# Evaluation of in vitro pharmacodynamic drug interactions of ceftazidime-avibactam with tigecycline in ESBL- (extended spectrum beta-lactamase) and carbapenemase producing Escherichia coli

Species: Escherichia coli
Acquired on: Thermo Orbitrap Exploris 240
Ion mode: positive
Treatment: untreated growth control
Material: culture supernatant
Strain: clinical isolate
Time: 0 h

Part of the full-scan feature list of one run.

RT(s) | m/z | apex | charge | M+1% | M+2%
863 | 190.6181 | 1.2e6 | 2 | 21 | -
863 | 88.0392 | 6.3e5 | - | - | -
864 | 328.0629 | 1.1e6 | - | - | -
864 | 84.0806 | 1.0e6 | - | - | -
864 | 310.1759 | 3.3e6 | 1 | 15 | -
864 | 297.0480 | 2.5e6 | 1 | 10 | -
865 | 652.8199 | 1.2e6 | 2 | 50 | -
865 | 447.2307 | 1.2e6 | 1 | 20 | -
866 | 166.0861 | 6.1e6 | - | - | -
867 | 699.8514 | 8.6e5 | 2 | 68 | -
868 | 72.0806 | 5.6e6 | - | - | -
868 | 150.0582 | 3.5e6 | - | - | -
868 | 590.8064 | 1.3e6 | 2 | 64 | -
869 | 86.0963 | 5.7e6 | - | - | -
869 | 90.0548 | 4.1e6 | - | - | -
869 | 70.0650 | 3.9e6 | - | - | -
869 | 391.1935 | 2.5e6 | 1 | 16 | -
869 | 319.1722 | 1.3e6 | - | - | -
869 | 419.2372 | 6.0e5 | 1 | 27 | -
870 | 190.6182 | 3.8e6 | 2 | 20 | -
870 | 360.1988 | 3.3e6 | 1 | 13 | -
870 | 322.7080 | 1.3e6 | 2 | 40 | -
870 | 269.1606 | 8.2e5 | 1 | 15 | -
872 | 208.6526 | 5.4e6 | 2 | 19 | -
872 | 314.0981 | 4.1e6 | - | - | -
872 | 89.1072 | 1.0e6 | - | - | -
873 | 90.0548 | 4.0e6 | - | - | -
873 | 397.2418 | 1.4e6 | - | - | -
873 | 251.1664 | 1.0e6 | 2 | 23 | -
874 | 551.3031 | 2.8e6 | 1 | 24 | -
874 | 277.1525 | 1.5e6 | - | - | -
874 | 259.1289 | 8.7e5 | - | - | -
874 | 313.1392 | 6.3e5 | - | - | -
875 | 305.1585 | 2.2e6 | - | - | -
875 | 74.0599 | 9.9e5 | - | - | -
875 | 269.1495 | 7.8e5 | - | - | -
875 | 298.1370 | 6.3e5 | - | - | -
876 | 266.1661 | 1.7e6 | 2 | 25 | -
876 | 84.0807 | 1.1e6 | - | - | -
876 | 361.1827 | 8.1e5 | 1 | 18 | -
876 | 167.0895 | 7.5e5 | - | - | -
877 | 86.0963 | 5.1e6 | - | - | -
877 | 531.3245 | 1.0e6 | 1 | 27 | -
877 | 639.8122 | 9.5e5 | 2 | 70 | -
877 | 222.6557 | 9.4e5 | 2 | 28 | -
877 | 150.0582 | 3.3e6 | - | - | -
878 | 218.1499 | 4.9e6 | 1 | 9 | -
878 | 235.1421 | 8.5e5 | - | - | -
879 | 86.0963 | 5.2e6 | - | - | -
879 | 276.1659 | 2.4e6 | 1 | 11 | -
879 | 216.1342 | 1.3e6 | 1 | 13 | -
880 | 118.0863 | 4.2e6 | - | - | -
880 | 363.1873 | 7.1e5 | - | - | -
881 | 240.0501 | 1.4e6 | 1 | 14 | -
881 | 291.1660 | 9.4e5 | 1 | 14 | -
882 | 257.0532 | 6.0e5 | - | - | -
883 | 828.9031 | 7.4e5 | - | - | -
884 | 494.2461 | 6.9e5 | 2 | 50 | -
885 | 503.3184 | 8.6e5 | 1 | 25 | -
885 | 402.2094 | 7.1e5 | 1 | 13 | -
885 | 427.0950 | 6.6e5 | - | - | -
886 | 275.1713 | 3.2e6 | 1 | 12 | -
886 | 303.1773 | 2.4e6 | 1 | 11 | -
886 | 388.2917 | 1.2e6 | 1 | 18 | -
886 | 828.4016 | 7.9e5 | 1 | 44 | -
886 | 510.2159 | 5.8e5 | 1 | 18 | -
887 | 316.6898 | 2.2e6 | 2 | 29 | -
887 | 242.0658 | 8.0e5 | 1 | 11 | -
888 | 248.1604 | 3.4e6 | 1 | 10 | -
889 | 166.0861 | 6.2e6 | - | - | -
889 | 573.2886 | 7.2e5 | 1 | 20 | 25
890 | 262.1397 | 4.9e6 | 1 | 11 | -
890 | 719.8544 | 1.8e6 | 2 | 74 | -
890 | 480.2392 | 9.1e5 | 3 | 95 | -
890 | 287.1481 | 6.3e5 | 2 | 27 | -
891 | 290.1457 | 6.6e6 | 1 | 10 | -
891 | 433.2038 | 7.0e5 | 1 | 19 | -
892 | 416.2978 | 1.8e6 | 1 | 18 | -
892 | 208.6526 | 1.6e6 | 2 | 17 | -
892 | 374.2760 | 1.4e6 | 1 | 19 | -
893 | 235.1419 | 6.7e5 | - | - | -
894 | 217.1182 | 1.3e6 | 1 | 9 | -
894 | 129.1021 | 1.1e6 | 1 | 7 | -
894 | 84.0807 | 1.0e6 | - | - | -
894 | 377.1666 | 7.2e5 | 1 | 15 | -
894 | 405.1978 | 7.2e5 | 1 | 17 | -
894 | 431.2359 | 6.2e5 | - | - | -
895 | 445.3130 | 6.9e5 | 1 | 24 | -
897 | 289.1617 | 8.6e5 | 1 | 12 | -
898 | 261.1556 | 1.3e6 | - | - | -
899 | 232.1403 | 5.8e6 | - | - | -
899 | 361.1829 | 2.3e6 | 1 | 14 | -
900 | 72.0807 | 3.3e6 | - | - | -
900 | 436.7327 | 8.1e5 | 2 | 40 | -
901 | 199.1315 | 8.1e5 | 2 | 23 | -
902 | 86.0963 | 5.5e6 | - | - | -
902 | 70.0650 | 4.1e6 | - | - | -
902 | 150.0582 | 3.7e6 | - | - | -
905 | 304.1613 | 5.9e6 | 1 | 10 | -
905 | 434.1768 | 1.3e6 | 1 | 17 | -
905 | 84.0806 | 8.7e5 | - | - | -
905 | 281.1513 | 7.4e5 | - | - | -
905 | 315.7001 | 7.1e5 | 2 | 26 | -
907 | 187.1076 | 1.4e6 | 1 | 10 | -
908 | 276.1552 | 6.8e6 | 1 | 12 | -
908 | 174.1348 | 3.3e6 | 1 | 5 | -
909 | 86.0963 | 5.7e6 | - | - | -
909 | 120.0654 | 3.1e6 | - | - | -
909 | 106.0498 | 1.2e6 | - | - | -
910 | 325.1604 | 1.0e6 | 1 | 14 | -
910 | 391.1822 | 7.6e5 | 1 | 20 | -
911 | 555.2882 | 8.2e5 | 2 | 54 | -
913 | 72.0807 | 3.4e6 | - | - | -
913 | 194.6495 | 1.2e6 | 2 | 23 | -
913 | 290.1458 | 6.3e5 | 1 | 17 | -
914 | 732.8538 | 6.8e5 | 1 | 21 | -
916 | 86.0963 | 5.8e6 | - | - | -
916 | 150.0582 | 3.6e6 | - | - | -
917 | 473.3444 | 1.5e6 | 1 | 25 | -
917 | 732.3521 | 9.5e5 | 1 | 33 | -
918 | 146.1287 | 2.4e6 | 1 | 6 | -
918 | 488.5710 | 8.2e5 | - | - | -
921 | 150.0582 | 3.2e6 | - | - | -
921 | 72.0807 | 3.1e6 | - | - | -
921 | 489.3393 | 6.6e5 | 1 | 24 | -
922 | 517.3342 | 2.1e6 | 1 | 27 | 4
922 | 262.1509 | 1.1e6 | 1 | 9 | -
922 | 106.0498 | 9.9e5 | - | - | -
922 | 494.2462 | 9.3e5 | 2 | 43 | -
922 | 442.1932 | 7.8e5 | 1 | 16 | -
924 | 383.2401 | 1.8e6 | 1 | 17 | -
924 | 703.0183 | 7.1e5 | - | - | -
924 | 499.7541 | 6.2e5 | 2 | 52 | -
924 | 433.2293 | 1.0e6 | 1 | 18 | -
926 | 234.1448 | 3.4e6 | 1 | 10 | -
927 | 150.0582 | 3.3e6 | - | - | -
927 | 436.7146 | 9.2e5 | 1 | 13 | -
928 | 70.0650 | 4.1e6 | - | - | -
928 | 104.0705 | 2.1e6 | - | - | -
928 | 84.0806 | 7.1e5 | - | - | -
930 | 555.2639 | 7.6e5 | 1 | 15 | -
931 | 150.0582 | 2.9e6 | - | - | -
931 | 462.2563 | 2.1e6 | 2 | 43 | -
931 | 558.2751 | 6.0e5 | 2 | 54 | -
931 | 703.6870 | 5.9e5 | - | - | -
932 | 215.6478 | 1.6e6 | 2 | 20 | -
932 | 208.6526 | 7.4e5 | 2 | 24 | -
933 | 416.2979 | 9.6e5 | 1 | 23 | -
933 | 703.3527 | 9.5e5 | - | - | -
933 | 381.2244 | 9.2e5 | 1 | 17 | -
934 | 86.0963 | 5.5e6 | - | - | -
934 | 150.0582 | 3.3e6 | - | - | -
934 | 72.0806 | 3.1e6 | - | - | -
934 | 273.0481 | 1.3e6 | - | - | -
937 | 547.2907 | 9.1e5 | 2 | 51 | -
937 | 293.1355 | 6.5e5 | 1 | 15 | -
940 | 250.1219 | 6.8e5 | - | - | -
941 | 618.8068 | 8.3e5 | 2 | 60 | -
942 | 186.1362 | 5.2e6 | 2 | 12 | -
942 | 582.2988 | 4.1e6 | 2 | 54 | -
942 | 74.0600 | 7.9e5 | - | - | -
942 | 704.8490 | 5.9e5 | 2 | 76 | -
945 | 166.0861 | 6.2e6 | - | - | -
945 | 118.0861 | 5.1e6 | - | - | -
945 | 70.0650 | 4.2e6 | - | - | -
945 | 150.0582 | 3.7e6 | - | - | -
945 | 72.0806 | 3.6e6 | - | - | -
945 | 104.0705 | 2.0e6 | - | - | -
945 | 106.0497 | 1.1e6 | - | - | -
945 | 84.0806 | 7.9e5 | 1 | 8 | -
946 | 402.2822 | 2.0e6 | 1 | 21 | -
946 | 201.6447 | 1.3e6 | 2 | 27 | -
947 | 147.1127 | 3.6e6 | - | - | -
953 | 90.0548 | 3.5e6 | - | - | -
954 | 147.1127 | 3.3e6 | - | - | -
955 | 526.2978 | 4.4e6 | 1 | 28 | 4
955 | 263.6527 | 9.7e5 | 2 | 22 | -
956 | 442.1929 | 7.1e5 | 1 | 19 | -
958 | 179.1283 | 5.2e6 | 2 | 21 | -
958 | 246.1810 | 1.5e6 | 1 | 11 | -
958 | 375.2731 | 1.5e6 | - | - | -
959 | 381.2242 | 2.3e6 | 1 | 21 | -
959 | 132.0654 | 1.4e6 | - | - | -
960 | 166.0861 | 5.8e6 | - | - | -
960 | 86.0963 | 4.9e6 | - | - | -
960 | 90.0548 | 3.8e6 | - | - | -
960 | 150.0582 | 3.1e6 | - | - | -
960 | 120.0654 | 2.6e6 | - | - | -
960 | 104.0705 | 1.9e6 | - | - | -
960 | 120.0806 | 1.3e6 | - | - | -
960 | 106.0497 | 8.3e5 | - | - | -
960 | 374.2601 | 7.5e5 | - | - | -
960 | 461.3079 | 6.4e5 | 1 | 22 | -
960 | 225.1444 | 6.2e5 | - | - | -
965 | 117.0741 | 1.1e6 | - | - | -
966 | 86.0963 | 5.1e6 | - | - | -
968 | 234.0607 | 5.4e6 | - | - | -
968 | 216.0501 | 1.5e6 | 1 | 8 | -
969 | 150.0582 | 3.3e6 | - | - | -
969 | 147.1127 | 3.0e6 | - | - | -
969 | 76.0392 | 6.2e5 | - | - | -
970 | 402.2822 | 3.8e6 | 1 | 18 | -
970 | 201.6447 | 3.4e6 | 2 | 17 | -
970 | 146.0447 | 1.6e6 | 1 | 6 | -
971 | 284.1715 | 1.1e6 | 1 | 18 | -
971 | 192.0865 | 6.4e5 | 1 | 10 | -
973 | 461.3079 | 7.1e5 | 1 | 24 | -
976 | 369.1259 | 9.5e5 | 1 | 16 | 10
977 | 150.0582 | 3.0e6 | - | - | -
977 | 72.0806 | 3.0e6 | - | - | -
977 | 674.8385 | 8.7e5 | 2 | 73 | -
978 | 309.1718 | 8.3e5 | 2 | 27 | -
979 | 388.2916 | 7.9e5 | 1 | 19 | -
980 | 150.0581 | 3.1e6 | - | - | -
980 | 433.2291 | 1.0e6 | 1 | 26 | -
981 | 118.0861 | 5.2e6 | - | - | -
981 | 70.0650 | 4.0e6 | - | - | -
981 | 90.0548 | 3.7e6 | - | - | -
981 | 100.0756 | 1.0e6 | - | - | -
983 | 156.5924 | 1.2e6 | 2 | 14 | -
984 | 312.1776 | 3.8e6 | 1 | 13 | -
986 | 166.0861 | 5.5e6 | - | - | -
986 | 150.0582 | 3.0e6 | - | - | -
986 | 120.0806 | 1.3e6 | - | - | -
989 | 166.0861 | 5.8e6 | - | - | -
989 | 86.0963 | 5.3e6 | - | - | -
990 | 86.0963 | 4.8e6 | - | - | -
990 | 90.0548 | 3.5e6 | - | - | -
990 | 72.0806 | 3.2e6 | - | - | -
990 | 447.2348 | 3.0e6 | 1 | 23 | 4
993 | 374.2760 | 4.6e6 | 1 | 18 | 2
993 | 438.2709 | 9.2e5 | - | - | -
995 | 285.1687 | 7.5e5 | - | - | -
995 | 150.0582 | 3.1e6 | - | - | -
995 | 266.1610 | 1.2e6 | 1 | 13 | -
996 | 413.2142 | 1.7e6 | 1 | 21 | -
997 | 207.1107 | 5.9e5 | - | - | -
998 | 110.0086 | 1.6e6 | - | - | -
1000 | 169.0457 | 1.4e6 | 1 | 7 | 17
1001 | 110.0086 | 4.5e6 | 1 | 4 | 14
1001 | 128.0191 | 1.6e6 | 1 | 6 | 15
1001 | 337.9692 | 6.1e5 | - | - | -
1001 | 111.0094 | 5.9e5 | - | - | -
1002 | 166.0861 | 5.7e6 | - | - | -
1002 | 86.0963 | 5.1e6 | - | - | -
1002 | 265.0155 | 2.4e6 | 1 | 21 | 26
1002 | 241.9995 | 1.7e6 | 1 | 25 | 28
1002 | 223.9889 | 1.5e6 | - | - | -
1002 | 123.0402 | 1.3e6 | 1 | 13 | 15
1002 | 73.5317 | 1.1e6 | - | - | -
1002 | 82.5370 | 7.6e5 | - | - | -
1004 | 152.0359 | 2.3e6 | - | - | -
1006 | 86.0963 | 5.5e6 | - | - | -
1006 | 150.0582 | 3.2e6 | - | - | -
1006 | 104.0705 | 1.9e6 | - | - | -
1006 | 84.0806 | 6.4e5 | - | - | -
1008 | 166.0861 | 4.9e6 | - | - | -
1008 | 86.0963 | 4.7e6 | - | - | -
1010 | 166.0861 | 5.4e6 | - | - | -
1012 | 117.0742 | 1.1e6 | - | - | -
1016 | 166.0861 | 5.7e6 | - | - | -
1016 | 70.0650 | 3.7e6 | - | - | -
1016 | 150.0582 | 3.1e6 | - | - | -
1016 | 413.2252 | 1.6e6 | 1 | 17 | -
1016 | 132.0654 | 1.5e6 | - | - | -
1017 | 86.0963 | 5.6e6 | - | - | -
1017 | 90.0548 | 3.5e6 | - | - | -
1017 | 72.0806 | 3.2e6 | - | - | -
1017 | 120.0654 | 2.7e6 | - | - | -
1019 | 150.0582 | 2.9e6 | - | - | -
1019 | 683.8238 | 8.3e5 | 2 | 79 | -
1019 | 266.1611 | 1.5e6 | 1 | 12 | -
1019 | 84.0807 | 7.3e5 | - | - | -
1020 | 156.0766 | 3.4e6 | 1 | 8 | -
1021 | 90.0548 | 3.5e6 | - | - | -
1021 | 285.1688 | 2.0e6 | 1 | 6 | -
1021 | 306.1534 | 1.3e6 | 1 | 17 | -
1021 | 567.3356 | 7.9e5 | 1 | 22 | -
1021 | 322.1273 | 6.4e5 | 1 | 25 | -
1022 | 284.1816 | 8.2e5 | - | - | -
1023 | 72.0807 | 3.1e6 | - | - | -
1026 | 150.0582 | 3.2e6 | - | - | -
1028 | 491.7874 | 1.1e6 | 1 | 15 | -
1035 | 150.0582 | 3.4e6 | - | - | -
1040 | 166.0861 | 6.1e6 | - | - | -
1040 | 72.0806 | 3.3e6 | - | - | -
1040 | 130.0861 | 1.2e6 | - | - | -
1042 | 404.2502 | 1.5e6 | 1 | 18 | -
1044 | 100.0756 | 9.8e5 | - | - | -
1046 | 150.0582 | 2.9e6 | - | - | -
1047 | 86.0963 | 4.9e6 | - | - | -
1048 | 438.2708 | 2.8e6 | 1 | 23 | 3
1049 | 219.6391 | 1.1e6 | 2 | 25 | -
1049 | 376.2552 | 9.6e5 | 1 | 18 | -
1050 | 90.0548 | 3.6e6 | - | - | -
1051 | 118.0861 | 4.6e6 | - | - | -
1052 | 72.0806 | 2.9e6 | - | - | -
1054 | 70.0650 | 3.7e6 | - | - | -
1055 | 118.0861 | 5.0e6 | - | - | -
1055 | 72.0807 | 3.0e6 | - | - | -
1057 | 90.0548 | 3.7e6 | - | - | -
1059 | 117.0739 | 1.1e6 | - | - | -
1060 | 100.0757 | 9.2e5 | - | - | -
1061 | 90.0548 | 3.6e6 | - | - | -
1061 | 150.0582 | 3.3e6 | - | - | -
1061 | 74.0599 | 9.4e5 | - | - | -
1063 | 120.0806 | 1.3e6 | - | - | -
1064 | 104.0705 | 1.8e6 | - | - | -
1064 | 131.1177 | 8.6e5 | - | - | -
1064 | 303.2137 | 6.3e5 | 1 | 16 | -
1065 | 166.0861 | 5.6e6 | - | - | -
1065 | 72.0807 | 3.0e6 | - | - | -
1065 | 120.0654 | 2.6e6 | - | - | -
1069 | 118.0861 | 4.7e6 | - | - | -
1069 | 150.0582 | 3.1e6 | - | - | -
1069 | 106.0498 | 9.2e5 | - | - | -
1071 | 86.0963 | 4.6e6 | - | - | -
1072 | 100.0756 | 9.8e5 | - | - | -
1073 | 104.0705 | 1.7e6 | - | - | -
1075 | 132.0654 | 1.2e6 | - | - | -
1077 | 147.1127 | 1.6e6 | - | - | -
1077 | 132.0654 | 1.3e6 | - | - | -
1077 | 120.0806 | 1.2e6 | - | - | -
1078 | 72.0806 | 2.7e6 | - | - | -
1078 | 106.0498 | 9.0e5 | - | - | -
1081 | 76.0392 | 6.6e5 | - | - | -
1082 | 86.0963 | 4.3e6 | - | - | -
1083 | 118.0861 | 4.3e6 | - | - | -
1084 | 72.0806 | 2.8e6 | - | - | -
1088 | 132.0654 | 1.4e6 | - | - | -
1091 | 90.0548 | 3.9e6 | - | - | -
1091 | 72.0806 | 2.6e6 | - | - | -
1092 | 86.0963 | 4.5e6 | - | - | -
1092 | 150.0582 | 3.3e6 | - | - | -
1092 | 120.0654 | 2.7e6 | - | - | -
1093 | 104.0705 | 1.7e6 | - | - | -
1093 | 117.0738 | 1.3e6 | - | - | -
1094 | 132.0654 | 1.3e6 | - | - | -
1097 | 106.0498 | 9.0e5 | - | - | -
1099 | 90.0548 | 3.7e6 | - | - | -
1099 | 120.0653 | 2.7e6 | - | - | -
1101 | 150.0581 | 3.2e6 | - | - | -
1101 | 72.0806 | 2.5e6 | - | - | -
1101 | 106.0497 | 8.6e5 | - | - | -
1101 | 76.0392 | 7.8e5 | - | - | -
1103 | 132.0653 | 1.5e6 | - | - | -
1105 | 118.0861 | 3.9e6 | - | - | -
1105 | 76.0391 | 8.5e5 | - | - | -
1107 | 74.0599 | 8.1e5 | - | - | -
1109 | 86.0963 | 3.8e6 | - | - | -
1109 | 90.0548 | 3.5e6 | - | - | -
1111 | 120.0654 | 2.7e6 | - | - | -
1114 | 166.0861 | 5.8e6 | - | - | -
1114 | 150.0581 | 3.1e6 | - | - | -
1114 | 72.0806 | 2.4e6 | - | - | -
1115 | 120.0654 | 2.7e6 | - | - | -
1115 | 86.0963 | 4.1e6 | - | - | -
1117 | 74.0599 | 8.4e5 | - | - | -
1118 | 76.0392 | 8.5e5 | - | - | -
1119 | 166.0861 | 5.7e6 | - | - | -
1119 | 118.0861 | 4.0e6 | - | - | -
1119 | 132.0653 | 1.7e6 | - | - | -
1120 | 90.0548 | 3.7e6 | - | - | -
1120 | 150.0581 | 3.2e6 | - | - | -
1121 | 72.0806 | 2.6e6 | - | - | -
1122 | 120.0654 | 2.7e6 | - | - | -
1124 | 86.0963 | 4.0e6 | - | - | -
1125 | 132.0654 | 1.6e6 | - | - | -
1125 | 106.0497 | 1.0e6 | - | - | -
1128 | 86.0963 | 4.0e6 | - | - | -
1128 | 132.0653 | 1.8e6 | - | - | -
1132 | 90.0548 | 3.6e6 | - | - | -
1132 | 150.0581 | 3.2e6 | - | - | -
1132 | 120.0654 | 2.8e6 | - | - | -
1132 | 76.0392 | 8.8e5 | - | - | -
1132 | 100.0756 | 8.1e5 | - | - | -
1134 | 72.0806 | 2.4e6 | - | - | -
1135 | 166.0861 | 5.5e6 | - | - | -
1136 | 118.0861 | 3.7e6 | - | - | -
1136 | 98.0711 | 7.3e5 | - | - | -
1140 | 120.0653 | 2.8e6 | - | - | -
1140 | 60.0443 | 6.9e5 | - | - | -
1140 | 90.0548 | 3.7e6 | - | - | -
1140 | 76.0392 | 8.8e5 | 1 | 3 | -
1141 | 132.0653 | 1.9e6 | - | - | -
1141 | 130.0497 | 6.9e5 | - | - | -
1144 | 72.0806 | 2.3e6 | - | - | -
1145 | 70.0650 | 3.5e6 | - | - | -
1146 | 166.0861 | 5.6e6 | - | - | -
1148 | 86.0963 | 3.9e6 | - | - | -
1148 | 74.0599 | 8.9e5 | - | - | -
1149 | 76.0392 | 9.4e5 | - | - | -
1149 | 130.0497 | 7.8e5 | - | - | -
1150 | 118.0861 | 3.7e6 | - | - | -
1150 | 132.0653 | 2.0e6 | - | - | -
1152 | 118.0860 | 3.8e6 | - | - | -
1152 | 90.0548 | 3.7e6 | - | - | -
1152 | 132.1018 | 7.2e6 | - | - | -
1152 | 100.0756 | 7.6e5 | - | - | -
1153 | 72.0806 | 2.3e6 | - | - | -
